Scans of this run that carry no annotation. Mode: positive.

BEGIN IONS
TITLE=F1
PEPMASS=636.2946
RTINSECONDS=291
636.286 100
522.955 92
621.302 68
619.483 55
552.996 39
509.179 33
442.297 26
471.884 21
217.026 14
335.174 13
441.305 10
184.075 7
177.112 6
END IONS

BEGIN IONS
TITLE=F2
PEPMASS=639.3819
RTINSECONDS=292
622.310 100
566.250 36
510.188 35
509.185 17
454.126 11
336.182 8
565.247 7
453.122 7
335.178 6
279.115 6
223.052 6
621.310 5
280.118 5
272.209 5
271.206 4
224.056 3
620.323 2
END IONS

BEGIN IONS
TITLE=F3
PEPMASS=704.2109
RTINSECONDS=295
644.295 100
704.210 67
357.068 18
373.099 17
447.117 16
355.069 16
431.087 15
371.101 13
643.291 11
356.072 9
343.016 8
372.102 8
669.177 8
429.089 7
341.017 6
445.120 6
430.089 6
281.051 6
223.063 6
446.119 5
283.047 5
266.998 4
645.294 4
342.018 3
268.994 3
297.084 3
282.051 3
299.079 3
225.061 2
END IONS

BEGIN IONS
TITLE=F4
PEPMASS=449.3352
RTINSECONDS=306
59.063 100
449.342 89
255.001 34
195.038 25
346.920 15
408.362 15
431.030 13
431.012 11
116.967 9
330.925 7
262.836 4
241.053 3
388.978 3
346.959 3
244.822 2
END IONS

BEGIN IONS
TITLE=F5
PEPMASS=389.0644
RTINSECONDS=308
195.036 100
116.968 27
371.054 20
389.065 8
134.979 4
END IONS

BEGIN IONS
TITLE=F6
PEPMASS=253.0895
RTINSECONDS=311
195.036 100
116.968 73
59.063 49
253.090 8
134.978 8
114.953 3
152.990 3
88.937 2
END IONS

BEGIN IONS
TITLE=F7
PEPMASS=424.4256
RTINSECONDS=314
424.427 100
59.063 89
239.150 18
389.311 13
407.333 10
195.032 8
133.089 7
149.024 7
348.265 6
230.241 5
230.182 5
279.158 4
167.035 3
230.247 3
119.085 2
END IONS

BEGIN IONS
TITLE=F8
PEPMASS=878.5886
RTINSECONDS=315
601.510 100
600.503 35
861.540 24
599.502 22
791.456 6
314.282 3
313.271 3
END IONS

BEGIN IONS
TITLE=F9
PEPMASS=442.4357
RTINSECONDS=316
59.062 100
407.250 7
231.196 5
214.952 4
100.123 2
88.074 2
END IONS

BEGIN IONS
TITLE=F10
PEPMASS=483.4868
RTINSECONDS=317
384.377 100
100.113 77
483.488 77
195.033 30
284.181 18
465.313 17
289.118 14
283.178 14
59.063 6
83.088 5
89.064 3
END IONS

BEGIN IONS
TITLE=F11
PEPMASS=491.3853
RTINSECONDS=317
491.379 100
59.062 46
100.115 12
379.162 10
101.117 5
195.034 4
END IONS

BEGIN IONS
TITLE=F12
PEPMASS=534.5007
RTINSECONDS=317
534.504 100
397.054 48
439.118 45
88.075 15
196.038 11
195.042 6
102.093 3
END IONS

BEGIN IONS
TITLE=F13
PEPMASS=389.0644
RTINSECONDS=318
195.036 100
116.968 27
371.055 19
389.066 6
134.978 4
152.988 2
END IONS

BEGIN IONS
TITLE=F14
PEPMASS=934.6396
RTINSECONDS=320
934.636 100
749.425 38
693.362 27
527.300 21
637.301 18
731.415 18
805.487 14
581.237 13
471.237 13
675.352 12
415.175 10
619.289 7
563.228 6
861.549 5
583.362 5
639.423 5
787.477 5
843.539 3
899.600 2
917.613 2
931.635 1
219.174 1
END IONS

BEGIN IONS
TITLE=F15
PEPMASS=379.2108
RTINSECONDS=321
280.099 100
258.964 80
214.953 69
149.023 64
195.036 61
217.019 49
256.961 49
279.093 46
272.983 36
201.044 31
185.094 22
275.076 18
100.113 17
196.941 15
59.068 13
200.168 8
55.057 4
END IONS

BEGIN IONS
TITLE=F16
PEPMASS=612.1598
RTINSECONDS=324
281.051 100
355.070 77
612.159 77
297.081 44
223.063 29
595.135 18
207.038 16
267.000 14
373.074 12
371.106 10
505.094 9
299.059 7
186.079 7
487.058 6
594.465 5
207.026 4
184.072 3
593.466 3
595.114 3
225.053 3
487.035 3
595.154 2
END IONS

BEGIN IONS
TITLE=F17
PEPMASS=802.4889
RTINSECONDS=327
608.466 100
184.073 17
388.361 7
590.445 5
437.355 4
503.304 3
784.566 2
784.604 2
445.231 2
END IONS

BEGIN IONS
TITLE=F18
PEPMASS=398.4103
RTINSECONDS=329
59.062 100
398.408 31
340.355 13
381.217 4
END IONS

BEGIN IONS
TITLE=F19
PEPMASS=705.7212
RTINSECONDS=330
340.356 100
366.373 96
184.073 82
705.724 50
185.075 21
349.347 12
331.333 9
186.078 5
124.997 4
703.480 3
339.281 2
149.139 2
703.283 2
END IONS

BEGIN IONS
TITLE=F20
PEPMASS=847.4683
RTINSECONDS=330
847.474 100
195.036 82
750.581 37
662.613 8
116.968 6
723.532 6
587.530 5
830.545 5
767.580 4
653.441 3
661.610 2
787.479 2
END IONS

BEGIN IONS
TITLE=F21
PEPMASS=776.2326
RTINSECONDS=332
776.231 100
355.071 47
371.101 43
429.088 24
445.120 24
281.052 20
341.018 19
741.192 16
503.107 15
223.063 7
266.998 7
297.082 7
519.139 6
415.038 3
207.032 2
389.109 2
359.030 1
221.085 1
591.525 1
299.061 1
147.066 1
326.965 1
149.047 1
END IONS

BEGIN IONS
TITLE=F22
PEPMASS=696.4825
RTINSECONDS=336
679.451 100
696.482 36
119.086 12
661.439 7
545.375 6
133.064 6
411.303 3
677.251 2
383.340 2
END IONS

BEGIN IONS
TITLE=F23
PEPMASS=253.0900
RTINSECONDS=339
195.036 100
116.968 69
59.063 44
253.090 10
134.978 6
88.938 3
114.952 3
152.988 2
END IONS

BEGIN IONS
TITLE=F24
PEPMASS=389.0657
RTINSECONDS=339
195.036 100
116.968 29
371.055 18
389.066 5
134.978 4
END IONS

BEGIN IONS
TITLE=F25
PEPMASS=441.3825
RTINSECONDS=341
59.063 100
383.320 79
383.302 48
424.390 29
153.005 20
195.037 13
424.427 13
364.371 6
253.082 5
232.979 5
195.025 4
END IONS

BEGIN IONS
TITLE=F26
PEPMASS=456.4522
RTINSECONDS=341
456.448 100
59.062 99
368.294 41
421.057 33
292.019 27
232.982 26
358.965 25
385.331 21
149.021 20
438.389 11
69.075 9
END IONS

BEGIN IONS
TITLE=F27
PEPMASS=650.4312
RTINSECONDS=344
650.435 100
100.113 15
351.216 6
633.455 5
495.275 4
551.313 3
195.036 2
439.200 2
551.338 2
594.303 1
83.090 1
615.478 1
551.364 1
471.359 1
227.194 1
END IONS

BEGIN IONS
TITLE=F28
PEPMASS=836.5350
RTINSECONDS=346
651.532 100
836.535 81
695.501 35
END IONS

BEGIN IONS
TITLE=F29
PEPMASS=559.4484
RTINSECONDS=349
559.440 100
59.063 56
195.033 6
END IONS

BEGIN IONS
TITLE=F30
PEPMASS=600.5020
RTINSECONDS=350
600.501 100
313.277 11
100.113 10
565.482 10
467.375 9
583.328 7
565.503 6
362.256 5
344.244 5
495.404 5
314.273 5
341.307 5
327.221 4
299.190 4
411.351 3
343.246 3
360.254 2
315.255 2
299.224 2
342.247 2
583.473 2
124.023 1
415.262 1
314.254 1
311.254 1
285.253 1
264.265 1
411.318 1
95.102 1
END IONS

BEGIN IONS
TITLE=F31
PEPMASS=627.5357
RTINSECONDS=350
627.531 100
341.305 15
497.413 12
609.461 6
420.384 2
203.179 1
269.226 1
395.317 1
625.522 1
267.267 1
119.086 1
133.100 1
END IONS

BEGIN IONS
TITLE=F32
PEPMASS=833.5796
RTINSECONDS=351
833.577 100
603.531 42
184.072 10
265.256 5
339.293 4
352.292 4
788.546 4
798.617 3
746.473 3
185.075 3
601.588 2
816.663 2
247.242 1
59.065 1
648.550 1
648.585 1
636.592 1
605.563 1
603.484 1
600.565 1
352.268 1
746.457 1
END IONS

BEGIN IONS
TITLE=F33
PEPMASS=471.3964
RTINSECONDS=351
471.395 100
394.373 29
411.032 11
149.074 7
131.065 4
195.039 3
85.101 2
132.046 2
102.040 2
72.049 2
123.120 2
454.403 1
394.404 1
323.326 1
END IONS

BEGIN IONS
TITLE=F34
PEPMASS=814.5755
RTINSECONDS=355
629.541 100
756.552 41
628.536 19
627.533 13
184.074 8
342.309 5
341.305 4
673.509 3
343.312 3
END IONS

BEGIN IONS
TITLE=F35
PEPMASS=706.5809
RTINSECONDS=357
706.583 100
184.074 29
185.077 12
186.077 9
563.507 4
688.566 2
187.081 1
125.000 1
704.317 1
END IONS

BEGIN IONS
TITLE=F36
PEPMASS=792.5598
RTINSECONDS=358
792.554 100
603.534 40
184.073 18
607.546 4
775.548 4
605.539 3
651.528 3
734.574 1
606.542 1
493.389 1
END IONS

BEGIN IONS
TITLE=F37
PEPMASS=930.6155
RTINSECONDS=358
653.547 100
913.584 12
736.585 11
831.567 7
627.529 7
872.712 6
341.307 3
184.072 2
END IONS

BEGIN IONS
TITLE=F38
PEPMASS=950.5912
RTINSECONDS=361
756.553 100
950.584 35
184.074 10
890.535 5
END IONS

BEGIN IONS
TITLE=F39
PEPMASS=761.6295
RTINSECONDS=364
703.573 100
184.074 60
185.077 5
649.517 3
576.505 2
END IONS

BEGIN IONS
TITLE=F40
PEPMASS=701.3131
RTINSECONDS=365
184.075 100
683.565 54
560.491 22
684.465 19
538.516 17
520.504 11
408.336 10
391.288 7
684.511 6
265.272 6
264.268 6
125.001 4
END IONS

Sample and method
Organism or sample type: Mus musculus
Run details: treatment: control diet; method: QTOF positive mode; time: 36 weeks of age; material: sciatic nerve; genotype: db/+ heterozygote; strain: BL6 (C57BL/6J)
Project: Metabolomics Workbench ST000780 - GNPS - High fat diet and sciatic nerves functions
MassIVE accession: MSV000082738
